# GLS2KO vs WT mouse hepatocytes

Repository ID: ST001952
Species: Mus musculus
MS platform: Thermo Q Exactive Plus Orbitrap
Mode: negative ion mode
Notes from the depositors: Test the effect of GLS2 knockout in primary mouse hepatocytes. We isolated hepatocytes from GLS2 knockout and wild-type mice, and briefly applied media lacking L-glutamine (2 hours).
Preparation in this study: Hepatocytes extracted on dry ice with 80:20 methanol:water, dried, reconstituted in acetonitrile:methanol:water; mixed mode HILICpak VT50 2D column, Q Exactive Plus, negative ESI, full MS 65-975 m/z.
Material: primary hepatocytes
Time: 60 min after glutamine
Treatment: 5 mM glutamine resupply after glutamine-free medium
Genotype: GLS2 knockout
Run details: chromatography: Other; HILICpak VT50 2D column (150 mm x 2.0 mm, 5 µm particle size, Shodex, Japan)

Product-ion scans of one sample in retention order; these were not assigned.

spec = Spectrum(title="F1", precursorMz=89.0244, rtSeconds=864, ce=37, x=[89.0245, 72.3567, 72.3604, 69.1045], I=[100, 12, 10, 7])

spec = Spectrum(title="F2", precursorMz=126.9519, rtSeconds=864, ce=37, x=[126.9051], I=[100])

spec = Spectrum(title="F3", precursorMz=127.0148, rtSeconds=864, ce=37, x=[126.9051, 127.0490], I=[100, 1])

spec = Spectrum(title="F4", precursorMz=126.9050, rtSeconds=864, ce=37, x=[126.9051], I=[100])

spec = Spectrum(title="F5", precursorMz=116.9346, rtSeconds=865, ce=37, x=[116.9347, 73.0296, 90.0098, 99.0090], I=[100, 53, 25, 6])

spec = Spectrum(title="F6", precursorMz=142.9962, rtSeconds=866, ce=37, x=[75.0088, 116.0250, 54.4362, 54.6634, 73.1083, 53.1227], I=[100, 13, 10, 10, 8, 8])

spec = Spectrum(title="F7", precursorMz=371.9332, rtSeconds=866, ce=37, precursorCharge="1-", x=[126.9051], I=[100])

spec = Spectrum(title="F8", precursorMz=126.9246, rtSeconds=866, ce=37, x=[126.9052, 127.0496], I=[100, 1])

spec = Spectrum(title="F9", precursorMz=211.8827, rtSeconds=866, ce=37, x=[126.9051, 211.8827], I=[100, 12])

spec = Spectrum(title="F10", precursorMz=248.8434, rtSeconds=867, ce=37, x=[98.9491, 248.8435, 126.9051, 112.9857], I=[100, 17, 9, 4])

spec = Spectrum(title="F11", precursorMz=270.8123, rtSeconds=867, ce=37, x=[126.9051], I=[100])

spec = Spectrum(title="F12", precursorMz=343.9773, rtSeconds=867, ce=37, x=[98.9490, 91.1682, 117.6445, 186.7717, 83.1638, 50.1187, 140.9994], I=[100, 4, 4, 4, 4, 3, 3])

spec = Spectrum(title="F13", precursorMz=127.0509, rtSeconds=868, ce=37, x=[126.9051], I=[100])

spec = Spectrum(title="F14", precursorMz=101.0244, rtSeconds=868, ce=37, x=[84.9512], I=[100])

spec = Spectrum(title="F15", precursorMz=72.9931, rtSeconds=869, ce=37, x=[71.0232, 72.9930, 62.7398, 59.8586], I=[100, 32, 13, 12])

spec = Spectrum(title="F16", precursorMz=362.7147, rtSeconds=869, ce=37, x=[362.7150, 126.9052, 179.0412, 105.0078], I=[100, 62, 4, 4])

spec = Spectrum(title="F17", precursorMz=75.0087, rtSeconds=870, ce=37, x=[75.0088, 72.9931], I=[100, 7])

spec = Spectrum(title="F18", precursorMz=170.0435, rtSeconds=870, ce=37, x=[102.0561, 69.1696, 93.6037, 143.0366, 61.7063, 92.6916, 126.0290, 51.5297], I=[100, 7, 5, 5, 5, 5, 5, 5])

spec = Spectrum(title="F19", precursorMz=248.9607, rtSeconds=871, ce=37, x=[98.9491, 126.9052, 112.9857], I=[100, 11, 4])

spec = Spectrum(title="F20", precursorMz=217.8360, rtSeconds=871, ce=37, x=[217.8364, 126.9053, 70.8833, 135.8777], I=[100, 58, 5, 4])

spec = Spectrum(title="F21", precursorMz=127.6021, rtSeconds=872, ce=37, x=[72.4916, 84.0815, 50.2771], I=[100, 63, 61])

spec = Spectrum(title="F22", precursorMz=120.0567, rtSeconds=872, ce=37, x=[120.0567, 92.3902, 51.9530, 90.3934, 71.9834, 60.1129, 53.8532], I=[100, 6, 6, 6, 5, 5, 5])

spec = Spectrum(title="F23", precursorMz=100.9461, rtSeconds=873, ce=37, x=[100.9461, 84.9512], I=[100, 4])

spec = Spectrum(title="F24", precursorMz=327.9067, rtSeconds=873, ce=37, x=[126.9051], I=[100])

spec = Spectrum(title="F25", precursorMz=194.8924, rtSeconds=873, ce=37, x=[126.9049, 194.8926], I=[100, 4])

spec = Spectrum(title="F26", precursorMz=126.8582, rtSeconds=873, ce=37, x=[126.9050], I=[100])

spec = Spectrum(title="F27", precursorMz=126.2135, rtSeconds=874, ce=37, x=[126.2130, 52.5911, 67.3670, 93.4450, 73.5948, 68.7674, 87.6788, 51.9081, 69.2609], I=[100, 19, 18, 17, 17, 17, 16, 16, 14])

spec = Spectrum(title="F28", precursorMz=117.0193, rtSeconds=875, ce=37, x=[117.0208, 73.0295, 90.0097, 51.9576], I=[100, 77, 37, 7])

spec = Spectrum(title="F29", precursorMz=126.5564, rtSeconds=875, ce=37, x=[126.9050], I=[100])

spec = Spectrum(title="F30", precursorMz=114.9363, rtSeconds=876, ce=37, x=[114.9365, 72.5758, 73.0407, 95.6309, 97.5595, 56.6016], I=[100, 4, 2, 2, 2, 2])

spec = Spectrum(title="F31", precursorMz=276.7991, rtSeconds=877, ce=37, x=[126.9051, 276.7995], I=[100, 82])

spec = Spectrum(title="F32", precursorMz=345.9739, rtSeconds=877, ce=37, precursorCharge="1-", x=[100.9460, 87.0968, 303.0253, 254.7712], I=[100, 59, 50, 45])

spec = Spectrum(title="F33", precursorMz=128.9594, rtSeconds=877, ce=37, x=[56.8849, 64.0411], I=[100, 88])

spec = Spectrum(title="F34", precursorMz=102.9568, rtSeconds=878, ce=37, x=[59.0137, 97.9362], I=[100, 3])

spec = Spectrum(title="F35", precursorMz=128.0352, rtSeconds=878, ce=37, x=[128.0353, 105.2080, 65.8412, 76.9188, 56.1922, 71.8040], I=[100, 6, 6, 6, 6, 5])

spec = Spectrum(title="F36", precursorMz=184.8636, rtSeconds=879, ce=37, x=[126.9051, 184.8637, 71.6328], I=[100, 44, 5])

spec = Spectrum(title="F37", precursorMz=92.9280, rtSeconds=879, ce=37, x=[66.0177, 65.0145, 92.9281, 53.8975], I=[100, 76, 58, 10])

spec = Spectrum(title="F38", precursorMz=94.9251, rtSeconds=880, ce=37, x=[71.9441, 94.9249], I=[100, 68])

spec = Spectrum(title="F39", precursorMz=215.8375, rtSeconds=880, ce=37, x=[215.8379, 126.9050, 86.0666], I=[100, 53, 2])

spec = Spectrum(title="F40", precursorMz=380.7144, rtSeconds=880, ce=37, x=[126.9050, 380.7145], I=[100, 12])

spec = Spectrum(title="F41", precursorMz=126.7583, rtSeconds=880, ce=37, x=[126.9051], I=[100])

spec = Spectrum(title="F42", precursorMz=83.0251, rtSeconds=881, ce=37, x=[83.0251, 71.7031, 75.1633, 60.6662, 79.6637], I=[100, 9, 2, 2, 2])

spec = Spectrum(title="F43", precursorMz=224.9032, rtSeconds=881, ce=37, x=[126.9049], I=[100])

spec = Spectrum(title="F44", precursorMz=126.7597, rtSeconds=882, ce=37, x=[126.9050], I=[100])

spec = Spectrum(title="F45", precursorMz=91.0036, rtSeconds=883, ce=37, x=[72.7636, 56.7781, 62.2797, 66.1687], I=[100, 67, 62, 61])

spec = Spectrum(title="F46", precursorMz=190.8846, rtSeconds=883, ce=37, x=[190.8849, 174.8903, 176.3323, 99.2922, 72.2639, 63.4247, 123.7495, 74.3338, 89.6269, 60.6913, 55.7135, 84.1816], I=[100, 26, 3, 3, 2, 2, 2, 2, 2, 2, 2, 2])

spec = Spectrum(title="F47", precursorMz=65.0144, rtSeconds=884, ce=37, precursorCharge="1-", x=[65.0145, 64.0068], I=[100, 6])

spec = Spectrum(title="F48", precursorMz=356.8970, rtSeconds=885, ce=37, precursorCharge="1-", x=[126.9051, 72.7166], I=[100, 3])

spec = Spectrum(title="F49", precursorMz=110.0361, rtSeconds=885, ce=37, x=[58.0297, 110.0369], I=[100, 99])

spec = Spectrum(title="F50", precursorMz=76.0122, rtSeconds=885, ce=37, x=[76.0121, 72.4684, 53.5173, 56.6284, 56.8695, 74.3155], I=[100, 19, 12, 11, 11, 11])

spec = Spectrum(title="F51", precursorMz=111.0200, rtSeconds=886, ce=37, x=[64.0192, 111.0199, 95.6601, 82.5895, 50.5213], I=[100, 93, 72, 72, 61])

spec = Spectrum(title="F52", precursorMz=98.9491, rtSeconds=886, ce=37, x=[98.9490, 82.9541], I=[100, 4])

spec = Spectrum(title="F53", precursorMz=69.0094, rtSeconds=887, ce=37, x=[69.0094, 55.2608, 64.9841], I=[100, 3, 3])

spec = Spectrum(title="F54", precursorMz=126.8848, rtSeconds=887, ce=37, x=[126.9048], I=[100])

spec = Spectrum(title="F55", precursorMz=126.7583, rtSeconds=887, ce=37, x=[126.9050], I=[100])

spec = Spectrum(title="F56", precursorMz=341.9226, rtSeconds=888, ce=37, x=[126.9051], I=[100])

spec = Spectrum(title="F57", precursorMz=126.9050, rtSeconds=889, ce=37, x=[126.9050], I=[100])

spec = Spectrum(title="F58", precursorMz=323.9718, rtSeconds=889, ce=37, x=[126.9049, 251.9507, 115.0914], I=[100, 6, 3])

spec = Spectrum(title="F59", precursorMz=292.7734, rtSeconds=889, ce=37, x=[126.9050, 292.7730], I=[100, 26])

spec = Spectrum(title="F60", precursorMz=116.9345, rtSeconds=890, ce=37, x=[116.9347, 73.0296, 90.0099, 52.0336, 104.0530], I=[100, 56, 12, 6, 5])
